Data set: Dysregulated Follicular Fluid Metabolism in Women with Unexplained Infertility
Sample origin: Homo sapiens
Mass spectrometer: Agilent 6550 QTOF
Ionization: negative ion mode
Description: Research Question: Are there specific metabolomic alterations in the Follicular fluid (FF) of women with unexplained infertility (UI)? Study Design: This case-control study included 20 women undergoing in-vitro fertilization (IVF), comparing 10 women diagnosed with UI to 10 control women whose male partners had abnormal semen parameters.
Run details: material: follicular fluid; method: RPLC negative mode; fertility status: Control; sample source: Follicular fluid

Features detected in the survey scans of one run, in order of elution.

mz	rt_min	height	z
478.9947	5.43	5.7e2	-
332.9165	5.43	5.5e2	-
217.8477	5.43	5.4e2	-
208.9795	5.43	4.5e2	-
132.9891	5.43	4.4e2	-
256.8195	5.43	3.9e2	-
112.9356	5.43	3.6e2	-
408.8966	5.43	3.2e2	-
447.0520	5.43	3.0e2	-
280.9803	5.44	1.0e3	-
390.9925	5.44	9.8e2	-
408.9894	5.44	9.1e2	-
469.0048	5.44	7.7e2	-
483.0009	5.44	7.6e2	-
442.9965	5.44	6.9e2	-
328.9927	5.44	6.8e2	-
156.9206	5.44	5.0e2	-
252.9398	5.44	4.7e2	-
192.9311	5.44	3.2e2	-
561.0112	5.44	3.0e2	-
579.0087	5.44	2.7e2	-
338.9953	5.46	1.1e3	-
393.0001	5.46	8.6e2	-
216.9892	5.46	8.5e2	-
346.9908	5.46	8.3e2	-
424.9965	5.46	8.0e2	-
326.9912	5.46	7.9e2	-
270.9840	5.46	6.4e2	-
238.9909	5.46	5.3e2	-
518.9896	5.46	5.0e2	-
521.0104	5.46	4.9e2	-
489.0022	5.46	4.6e2	-
397.1738	5.46	4.2e2	-
241.1409	5.46	3.9e2	-
189.8666	5.46	2.9e2	-
187.8691	5.48	1.4e3	-
184.8745	5.48	1.4e3	-
254.9829	5.48	1.2e3	-
451.0063	5.48	9.5e2	-
300.9877	5.48	9.0e2	-
